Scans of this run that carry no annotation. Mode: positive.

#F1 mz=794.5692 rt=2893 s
MZ = 184.0397,211.9758,289.0958,434.4875,451.2856,474.3508,621.6094,653.6338,660.7836,700.5411,735.4999,736.6437,749.0386,750.5341,766.4025,776.6290,777.2305,780.1055
abundance = 100,9,10,8,10,9,14,19,9,12,79,14,9,12,13,10,7,30

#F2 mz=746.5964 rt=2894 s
MZ = 184.0994,379.3962,383.0677,436.2050,448.9170,516.5938,577.7845,606.5708,659.2291,705.5260,714.2026,728.4742,733.0393
abundance = 100,9,4,15,6,22,18,29,12,18,8,23,23

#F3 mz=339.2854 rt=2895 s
MZ = 93.0687,95.0844,97.0636,97.1000,107.0842,109.0998,111.0791,111.1154,121.0996,123.1152,125.0945,135.1150,139.1098,149.1304,163.1459,247.2385,265.2488,339.2847
abundance = 4,14,2,10,4,9,2,4,12,4,2,12,3,6,3,5,6,100

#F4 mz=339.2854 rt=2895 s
MZ = 95.0362,97.0491,109.0746,111.1157,121.0545,123.1255,125.0767,135.0461,149.1817,151.1353,153.1851,163.1413,165.1649,177.1930,191.1025,247.1636,265.2107,321.3219
abundance = 13,7,9,5,14,6,7,22,16,6,6,10,8,7,9,54,100,10

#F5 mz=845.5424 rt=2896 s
MZ = 184.0389,264.3069,502.6134,503.4903,505.5312,507.4791,517.6948,520.5630,521.6129,563.5676,585.5432,660.7310,683.6665,745.4622,759.7090,811.7280,827.6938
abundance = 5,21,23,35,4,3,5,9,36,4,100,10,11,3,3,5,13

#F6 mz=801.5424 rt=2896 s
MZ = 184.1050,185.0927,439.4518,461.1822,462.3631,497.2123,545.4417,547.5099,579.4717,584.6365,647.6931,660.8015,683.5220,699.4019,739.4788,771.7007,783.8442,784.8352
abundance = 57,8,8,8,19,9,17,10,9,10,13,10,13,11,10,9,100,14

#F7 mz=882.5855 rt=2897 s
MZ = 184.0356,508.5462,533.5974,544.3345,567.1764,585.4955,616.4233,622.5577,623.6437,625.6030,640.6631,711.7604,739.5090,754.9197,781.4625,822.8113,864.7170,873.0621
abundance = 42,32,34,39,38,27,42,38,96,65,22,24,86,100,60,52,99,42

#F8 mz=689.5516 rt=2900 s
MZ = 184.1591,219.1151,350.3669,363.2363,425.5078,525.3187,626.7042,633.7303,657.0903,671.5901,672.4152,676.3948
abundance = 7,10,7,17,10,18,10,7,9,100,19,22

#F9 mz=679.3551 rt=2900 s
MZ = 184.0394,185.0495,415.9478,423.0521,427.3104,532.6505,567.4421,598.0666,607.6835,620.5743,623.3804,624.7264,657.9237,660.7734,661.8041,663.0617
abundance = 100,3,8,14,8,7,13,21,11,39,29,19,16,9,32,22

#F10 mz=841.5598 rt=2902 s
MZ = 184.0667,207.9609,283.2557,372.3354,431.1368,485.2782,503.2748,544.4636,577.1136,641.2797,656.6909,687.5085,747.6578,754.6539,767.4427,782.6570,823.7292,824.7969
abundance = 18,11,11,12,17,37,22,10,10,15,19,14,19,9,100,16,69,14

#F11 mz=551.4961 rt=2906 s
MZ = 95.0844,97.0999,109.0998,111.1154,123.1152,125.1307,137.1306,151.1462,165.1613,221.2233,239.2333,439.1953,495.2595,551.4953
abundance = 44,15,33,7,19,4,9,4,3,6,23,5,1,100

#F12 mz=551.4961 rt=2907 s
MZ = 123.0536,137.1261,151.1228,165.0788,239.2072,257.2969,267.2517,295.2094,297.2818,313.1938,327.1175,370.3453,439.4147,487.9409,491.5482,493.4722,495.3465,533.3859
abundance = 10,8,8,7,100,4,4,9,4,3,6,3,5,4,6,4,35,32

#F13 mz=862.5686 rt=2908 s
MZ = 184.0679,237.9213,505.3501,524.2780,558.2693,663.1276,663.9230,677.6823,700.3094,761.5145,799.6282,802.4993,803.5190,820.6853,828.1058,830.5662,844.7274,845.6870
abundance = 17,58,26,19,40,18,14,29,47,80,34,26,28,16,17,19,100,27

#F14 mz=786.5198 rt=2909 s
MZ = 184.0224,550.4655,567.2761,601.5565,636.5161,645.5803,688.5021,726.7502,727.6809,730.6531,768.6741
abundance = 100,3,5,20,4,4,4,4,12,4,17

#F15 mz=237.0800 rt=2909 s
MZ = 116.9667,134.9769,195.0336,237.0800
abundance = 78,10,100,7

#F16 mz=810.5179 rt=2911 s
MZ = 184.0688,207.9643,459.3912,508.5043,625.5765,627.5993,712.6648,750.6527,751.6157,752.7153,792.6576,793.5955
abundance = 19,4,3,6,100,5,11,7,14,5,33,20

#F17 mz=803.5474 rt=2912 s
MZ = 184.0045,185.1418,369.0231,375.0870,451.5247,509.9796,551.3567,593.2783,620.5045,623.6279,705.4468,743.4952,744.5786,746.0157,759.6344,779.3438,785.6466,795.0366
abundance = 100,20,6,5,6,8,6,5,15,7,7,21,79,6,7,8,80,6

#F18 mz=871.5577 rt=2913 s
MZ = 109.1000,120.9648,153.9714,180.9285,184.0708,195.7659,283.0145,305.2433,313.2486,362.7399,367.3181,402.8415,452.2646,505.2262,589.5124,611.5333,614.0679,790.8951
abundance = 10,13,9,8,80,8,100,10,14,8,11,9,8,12,16,47,10,8

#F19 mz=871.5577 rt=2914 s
MZ = 282.9692,407.2298,487.2554,505.2387,589.6565,603.4500,611.6370,827.8608
abundance = 27,5,11,31,9,5,100,4

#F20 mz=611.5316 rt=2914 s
MZ = 91.0530,93.0689,95.0844,97.1000,105.0685,107.0845,109.0998,111.1155,119.0839,121.0998,123.1153,125.1308,133.0991,135.1151,221.0819,355.0661,356.0667,611.5327
abundance = 8,13,30,100,9,10,14,47,11,13,9,10,9,9,7,12,17,8

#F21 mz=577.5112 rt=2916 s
MZ = 93.0688,95.0844,97.1000,107.0842,109.0998,111.1154,121.0996,123.1152,135.1150,137.1306,149.1304,151.1460,163.1459,165.1612,239.2335,247.2387,265.2489,577.5107
abundance = 4,52,23,4,35,10,13,17,14,8,8,6,5,5,15,8,22,100

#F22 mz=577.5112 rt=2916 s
MZ = 123.1539,135.1114,137.1640,149.1528,151.1144,163.1839,165.1043,179.2264,221.1724,237.2396,239.1945,247.2457,265.2358,303.2689,321.2805,521.6025,559.5523,560.5593
abundance = 6,6,4,6,6,4,7,3,6,4,43,19,100,4,39,4,7,5

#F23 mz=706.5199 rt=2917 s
MZ = 184.0325,185.0706,186.0757,394.7305,395.4644,478.3618,663.4675,671.7114,688.6034
abundance = 100,18,13,4,3,3,3,4,4

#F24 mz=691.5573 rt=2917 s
MZ = 184.0706,185.0741,186.0748
abundance = 100,27,11

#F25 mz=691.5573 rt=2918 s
MZ = 151.1879,184.0424,185.0815,186.0689,387.3195,485.0501,504.4048,519.6887,561.5464,579.6731,591.4775,629.5015,635.3251,645.7994,659.4142,669.3468,671.5797,673.6260
abundance = 3,100,39,12,5,7,3,5,6,5,5,4,5,4,4,8,3,12

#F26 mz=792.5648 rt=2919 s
MZ = 184.0863,254.0938,385.3406,482.4334,520.3462,554.3708,557.0278,585.2172,586.0798,607.7460,651.7476,667.3610,694.5953,707.6606,733.0104,733.6232,736.5978,774.7323
abundance = 66,8,17,10,13,10,9,14,94,19,12,10,19,8,13,73,19,100

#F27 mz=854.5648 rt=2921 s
MZ = 184.0263,291.3372,516.5284,591.4889,624.2815,625.7719,652.5817,714.5574,729.7726,767.5699,779.3472,794.5671,795.8646,810.5507,819.3987,825.4978,836.7228,837.6799
abundance = 38,6,5,5,5,5,6,5,5,100,7,14,23,7,6,12,17,23

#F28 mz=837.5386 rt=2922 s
MZ = 96.9988,125.1282,128.1499,146.9801,184.0707,185.0731,198.9963,312.8713,330.9443,354.1872,375.4018,448.8675,569.4379,652.5155,654.5973,680.7101,748.4935,783.7688
abundance = 5,6,6,13,100,18,5,6,7,6,6,5,10,7,9,6,5,6

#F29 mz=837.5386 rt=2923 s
MZ = 184.0600,327.3723,462.3070,469.0761,652.5555,679.8815,748.8011,749.7423,752.5911,756.4115,763.6586,775.6051,777.4906,778.6482,791.8190,807.4535,819.7113,822.6089
abundance = 8,10,10,10,96,9,17,9,75,12,13,9,22,58,13,8,100,8

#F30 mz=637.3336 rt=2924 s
MZ = 281.1571,311.1769,337.3069,353.1922,367.2562,375.1231,385.2361,417.2798,431.2104,581.3287
abundance = 3,5,4,6,13,42,5,4,100,4

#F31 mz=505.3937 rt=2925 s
MZ = 194.1935,205.1965,300.0351,305.1640,327.6863,375.2709,381.4468,386.2787,423.4236,425.3552,429.4405,447.4332,469.4140,487.5461,488.3846,489.0673,500.1924,505.3998
abundance = 5,5,6,6,5,11,5,6,6,5,14,37,16,100,43,13,16,38

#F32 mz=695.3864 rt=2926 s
MZ = 184.0276,185.1236,285.1254,421.2469,439.4663,501.6566,507.2308,532.4075,581.4427,585.6232,635.1239,640.3545,677.1022,678.6159
abundance = 51,38,7,23,70,34,18,24,42,18,8,19,52,100

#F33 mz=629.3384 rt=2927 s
MZ = 129.0837,132.1379,175.1334,180.9211,203.1737,226.0924,244.1436,272.1974,315.3698,338.3420,339.3441,340.2967,341.3434,345.3651,346.1277,377.3480,394.3840,611.5630
abundance = 26,22,42,28,28,22,22,45,50,21,86,45,100,62,30,21,25,25

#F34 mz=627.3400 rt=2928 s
MZ = 91.0531,93.0687,95.0844,97.1000,105.0685,107.0842,109.0998,119.0841,121.0996,123.1152,131.0836,133.0996,135.1152,147.1145,149.1299,163.1466,203.1765,339.2840
abundance = 36,46,100,27,32,27,62,37,60,22,15,33,30,21,16,14,20,30

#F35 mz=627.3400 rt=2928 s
MZ = 130.9420,145.0847,159.1586,173.1765,203.2092,221.2122,229.1229,239.2555,313.3717,339.3404,340.3391,341.4015,345.3931,371.3620,372.1025,387.3572,393.3137,553.5430
abundance = 7,8,7,7,10,10,7,7,23,100,12,16,15,16,7,7,7,11

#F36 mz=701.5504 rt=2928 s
MZ = 184.0709
abundance = 100

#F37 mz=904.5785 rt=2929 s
MZ = 121.8802,184.0705,192.9017,202.2250,286.9860,557.2330,567.9824,569.8287,764.3641,777.9534,819.4940,880.9528
abundance = 11,100,15,13,60,13,15,16,16,16,29,18

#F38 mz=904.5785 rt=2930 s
MZ = 286.9071,326.2473,371.4284,512.4771,577.6100,599.2654,639.6113,644.5327,648.6158,689.6495,719.6329,727.7087,742.6628,820.0549,846.5073,886.0870,886.7219,887.7045
abundance = 55,10,12,8,12,11,8,8,15,9,12,10,10,9,100,9,41,71

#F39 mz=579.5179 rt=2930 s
MZ = 95.0843,96.0876,97.0999,98.1033,109.0997,110.1031,111.1153,121.0995,123.1152,135.1148,136.1182,137.1304,149.1303,239.2334,240.2366,265.2486,266.2522,579.5168
abundance = 100,30,39,13,66,24,17,27,28,26,12,11,15,11,12,17,17,59

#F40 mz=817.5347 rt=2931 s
MZ = 91.1207,118.9532,119.0710,124.9983,136.8887,184.0707,185.0745,208.2626,219.1712,325.7605,360.3703,370.0085,398.6613,425.2135,628.3490,736.6318,801.0429,806.2637
abundance = 3,4,4,5,4,100,15,3,35,4,3,3,4,4,4,4,3,3

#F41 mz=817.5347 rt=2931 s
MZ = 184.1755,219.1875,373.4503,381.2577,470.2326,529.4513,535.6600,537.2049,576.5760,632.4447,634.5720,685.5137,686.6802,688.4259,744.5852,758.1046,799.5917,800.5206
abundance = 22,46,11,15,30,24,16,11,23,42,17,17,13,100,25,36,56,68

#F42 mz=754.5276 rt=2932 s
MZ = 184.1283,342.3550,468.4424,488.5270,562.3888,568.9563,569.7157,570.6116,596.6697,654.7031,660.4113,693.7034,694.5677,695.7290,736.5597
abundance = 60,4,5,9,3,5,9,5,4,4,6,9,100,21,18

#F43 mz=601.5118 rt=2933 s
MZ = 91.0532,93.0687,95.0844,97.1000,107.0842,109.0998,119.0840,121.0996,123.1152,135.1150,137.1306,149.1303,205.1921,239.2333,271.2385,313.2694,367.2785,601.5104
abundance = 9,28,56,14,26,38,10,30,21,24,9,10,14,8,9,100,10,58

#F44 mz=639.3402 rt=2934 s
MZ = 281.1263,282.1299,311.1366,312.1399,313.1425,338.1916,339.1944,367.1985,368.2018,369.2046,375.1073,376.1105,377.1125,386.2111,431.1689,432.1724,433.1750,639.3393
abundance = 2,2,3,4,2,3,2,4,7,6,2,3,2,2,7,18,18,100

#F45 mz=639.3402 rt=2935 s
MZ = 283.2776,299.1702,312.2755,337.1500,338.1007,353.3629,368.2909,369.2964,375.1164,376.2015,377.1124,387.3175,431.1711,432.1856,433.2104,434.3033,583.2621,607.5098
abundance = 9,7,5,8,6,64,8,8,36,42,32,6,29,100,89,7,13,7

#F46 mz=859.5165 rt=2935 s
MZ = 282.9495,577.5371,599.5240,617.4817
abundance = 100,42,37,7

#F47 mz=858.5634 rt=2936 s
MZ = 184.0590,258.0302,282.9613,432.3615,495.5417,574.3666,577.5552,593.2781,673.6252,684.6794,728.8776,771.5470,784.6404,798.6959,799.6838,802.6660,840.6006,841.4110
abundance = 100,7,10,6,6,6,23,6,37,6,6,13,15,5,12,13,27,38

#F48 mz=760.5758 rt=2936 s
MZ = 184.0074,575.5371,619.6893,699.6154,702.3497,742.5698
abundance = 86,100,8,12,7,13

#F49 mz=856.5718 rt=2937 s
MZ = 183.9846,337.1273,507.4798,586.2903,592.4917,636.6354,638.5088,671.5896,700.5553,716.6002,756.5726,758.7035,759.4645,769.6256,796.8132,800.5070,838.6886,839.5884
abundance = 100,6,9,6,7,9,9,33,7,6,7,7,5,10,11,11,16,16

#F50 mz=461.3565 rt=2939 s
MZ = 85.0845,99.0586,141.1406,149.0280,155.1089,289.0596,303.1344,307.1869,321.1602,443.3981
abundance = 19,26,74,5,35,100,83,43,32,4

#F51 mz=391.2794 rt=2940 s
MZ = 88.9572,133.1476,195.1289,265.2518,284.0933,305.1133,321.1730,329.3477,335.2428,345.2950,360.4086,361.3287,363.0699,373.2674,374.1829
abundance = 12,5,23,12,12,8,12,26,22,5,5,5,27,100,18

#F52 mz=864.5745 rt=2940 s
MZ = 258.0538,382.4003,527.5377,565.3398,570.4122,571.2891,590.4283,607.5173,640.4227,651.6206,679.7463,701.3643,702.9296,763.4991,821.2649,832.5837,846.7356,847.3713
abundance = 89,20,18,28,33,33,28,100,37,17,27,18,47,54,22,41,70,19

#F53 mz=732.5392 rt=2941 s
MZ = 184.0833,185.1050,186.0665,339.3518,506.3871,534.3704,558.5170,657.8459,696.3491,714.3699,732.5358
abundance = 100,10,6,3,5,4,3,3,5,8,22

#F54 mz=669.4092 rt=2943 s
MZ = 233.2477,283.8557,345.3698,373.2740,384.1801,497.3707,522.4987,571.5503,603.9590,613.3098,623.3959,636.6406,651.4823,659.4205
abundance = 4,5,6,8,6,5,7,9,4,100,9,4,8,11

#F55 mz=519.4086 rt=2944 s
MZ = 233.2504,244.2627,251.1893,262.2035,263.2450,311.3820,392.0755,392.9607,425.4072,459.4301,463.0998,465.7621,473.4202,477.5674,489.5758,501.5475,502.4973,504.1863
abundance = 6,6,11,50,19,10,10,16,7,12,9,7,7,10,23,100,27,8

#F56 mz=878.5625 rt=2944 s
MZ = 184.1575,301.0934,302.0274,450.2226,618.9258,660.5535,690.4015,719.9019,733.0902,734.4314,804.8329,817.7568,819.7943,820.6023,822.5443,833.8279,860.2737,860.9432
abundance = 34,22,16,24,28,17,15,19,16,31,30,16,100,28,26,21,42,25

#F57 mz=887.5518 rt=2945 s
MZ = 184.0707,185.0742,217.0859,273.9768,283.0139,297.2501,313.2695,315.2645,320.1809,333.2703,371.2895,445.8727,627.5305,863.1989
abundance = 100,13,3,3,10,4,10,9,3,4,14,3,13,3

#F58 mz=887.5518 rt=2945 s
MZ = 183.9940,285.2805,371.2669,578.5127,601.5537,627.5614,628.2876,760.0402,785.5148,827.3230,869.0115,869.7576
abundance = 5,3,9,3,3,100,5,5,5,4,4,10

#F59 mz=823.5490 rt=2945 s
MZ = 120.9644,124.9981,134.1782,181.7985,184.0707,185.0743,222.0105,301.9563,325.9509,339.2843,356.6535,365.2995,459.2426,485.2479,508.9853,724.2628
abundance = 33,6,3,4,100,14,12,3,3,43,4,39,5,5,4,4

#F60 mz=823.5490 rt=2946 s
MZ = 183.9816,340.3846,365.4237,386.1923,387.2880,457.1715,459.2711,483.3112,485.2435,486.3398,487.2408,605.5795,649.6205,725.5392,761.3313,762.6871,805.5247,806.1414
abundance = 31,7,7,5,6,10,90,29,100,10,10,7,9,5,5,5,44,6

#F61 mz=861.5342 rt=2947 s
MZ = 264.7593,282.9840,283.9588,285.0018,518.6699,519.6260,537.6182,577.5301,578.6909,579.6450,599.5994,600.5771,601.6262,619.6194,699.6382,802.7087,843.9833
abundance = 6,100,29,19,7,8,6,9,14,32,8,19,38,5,9,5,5

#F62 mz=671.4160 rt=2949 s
MZ = 151.0736,184.2296,265.2677,322.2754,344.3249,367.1038,450.1432,502.4231,508.2994,612.6492,614.6137,615.4729,625.5685,628.5288,653.6426,654.6097
abundance = 10,32,16,9,8,12,9,6,11,100,15,10,6,15,73,38

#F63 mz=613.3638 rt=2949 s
MZ = 444.1743,445.1774,499.2328,500.2357,501.2388,556.2979,557.3005
abundance = 8,11,5,47,100,5,24

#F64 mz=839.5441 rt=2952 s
MZ = 184.0696,369.2828,437.4566,475.3531,483.3188,501.2686,528.5193,545.5566,621.6543,655.7018,667.4935,668.2229,707.1168,779.6727,780.5669,781.9639,821.8442,823.1893
abundance = 21,8,10,35,20,68,7,9,9,11,7,11,8,11,15,8,100,10

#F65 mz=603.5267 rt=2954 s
MZ = 93.0688,95.0844,97.1000,107.0842,109.0998,111.1154,113.0946,121.0995,123.1152,135.1150,137.1305,149.1304,151.1459,163.1458,165.1614,247.2384,265.2489,603.5256
abundance = 9,64,31,10,42,14,5,29,17,29,8,16,7,9,6,17,40,100

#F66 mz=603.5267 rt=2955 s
MZ = 135.0978,149.1774,163.1497,165.1628,177.2184,247.1750,265.2111,266.1851,303.2952,314.3593,321.2663,342.3687,529.5260
abundance = 4,5,5,5,4,22,100,7,4,5,45,5,21

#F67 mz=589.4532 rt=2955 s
MZ = 147.1159,163.1897,259.2367,311.2872,313.3705,327.2628,327.8969,329.1708,367.3612,470.4103,530.8946,571.3181
abundance = 5,4,9,4,100,55,3,3,3,4,5,9

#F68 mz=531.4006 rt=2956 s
MZ = 167.1817,169.2119,185.0426,255.1979,273.1670,291.1759,345.1741,363.3449,417.3745,443.1423,487.3401,496.6945,513.4921
abundance = 4,3,3,3,36,29,100,3,3,3,3,6,58

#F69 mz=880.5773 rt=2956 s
MZ = 184.0705,286.9861,304.9959
abundance = 100,39,5

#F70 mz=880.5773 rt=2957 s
MZ = 184.0101,287.0576,304.8067,498.9373,503.2752,604.4782,620.7841,699.3828,777.4022,793.5997,808.6638,820.8339,821.6843,822.7185,825.5060,844.6398,862.8475,863.8007
abundance = 12,100,8,9,10,9,11,9,7,16,9,13,29,8,12,13,36,11

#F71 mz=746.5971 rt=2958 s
MZ = 184.0394,185.0766,335.1886,353.2310,463.3369,615.7536,687.4862,724.4360,727.5391,728.5682,729.6188
abundance = 100,12,3,4,5,4,3,3,11,6,19

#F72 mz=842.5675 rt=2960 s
MZ = 184.0624,185.1148,456.1628,601.6953,603.4631,647.4824,657.3794,698.2749,722.3708,740.6318,756.7540,757.5648,783.5067,784.6039,799.6031,824.4573,825.0830,826.7498
abundance = 100,22,21,35,19,31,34,33,27,26,35,48,36,34,38,67,51,32

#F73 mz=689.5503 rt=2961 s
MZ = 184.1547,350.3698,561.6154,615.9807,671.5455
abundance = 100,13,32,62,36

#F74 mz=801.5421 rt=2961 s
MZ = 184.1133,185.0180,219.1298,461.2561,463.2855,489.2610,544.1975,616.6450,644.7189,667.3043,693.5653,703.5021,713.6929,742.5649,743.5499,756.4299,784.5895,792.1372
abundance = 100,14,21,16,14,28,8,15,13,8,9,11,10,22,17,11,50,17

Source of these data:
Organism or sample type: Homo sapiens
MS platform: LTQ Orbitrap Velos
Study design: Human Calu-3 lung cells were infected with pandemic H1N1 influenza virus (Cal04) or mock-infected, and lipids were profiled over a time course. Five biological replicates per condition and time point were collected.
Treatment: pandemic H1N1 influenza virus (Cal04)
Time: 0 h
Method: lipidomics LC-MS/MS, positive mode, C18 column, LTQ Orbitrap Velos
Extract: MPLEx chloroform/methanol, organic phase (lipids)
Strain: Calu-3
Material: cultured lung cells, lipid extract
Data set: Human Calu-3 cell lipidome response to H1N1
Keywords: omics, lipidomics, H7N9
Accession: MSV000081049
